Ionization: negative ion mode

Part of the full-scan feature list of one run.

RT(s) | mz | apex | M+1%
91 | 540.053 | 2.0e2 | 17
91 | 1021.136 | 1.8e2 | -
93 | 1022.142 | 8.1e1 | -
94 | 1152.006 | 5.9e1 | -
96 | 759.009 | 9.4e1 | -
97 | 743.022 | 7.4e1 | -
98 | 740.047 | 6.9e1 | -
98 | 357.985 | 3.4e3 | -
98 | 1114.052 | 9.9e1 | 51
99 | 362.032 | 1.1e2 | 20
99 | 1130.014 | 7.8e2 | 53
99 | 770.975 | 2.9e2 | -
99 | 116.018 | 1.8e2 | -
99 | 767.979 | 7.3e1 | -
99 | 607.905 | 6.6e1 | -
100 | 1134.008 | 1.5e2 | -
100 | 1136.010 | 6.9e1 | -
100 | 358.471 | 1.0e3 | -
100 | 437.985 | 6.3e2 | 17
100 | 717.059 | 6.2e2 | 27
100 | 1129.010 | 4.1e2 | -
100 | 741.023 | 2.8e2 | 31
100 | 690.015 | 2.2e2 | 38
100 | 358.317 | 2.2e2 | -
100 | 161.986 | 2.2e2 | -
100 | 637.102 | 1.3e2 | -
100 | 797.013 | 1.2e2 | 27
100 | 241.003 | 1.0e2 | -
100 | 1100.063 | 8.2e1 | -
100 | 834.973 | 7.8e1 | -
100 | 849.926 | 7.6e1 | 79
100 | 227.025 | 6.8e1 | -
101 | 359.019 | 2.2e3 | -
101 | 360.015 | 2.0e3 | -
101 | 361.045 | 2.2e2 | -
101 | 290.986 | 9.0e1 | -
101 | 740.045 | 7.1e1 | -
101 | 358.598 | 1.1e3 | -
101 | 769.970 | 9.4e2 | -
101 | 771.972 | 2.5e2 | -
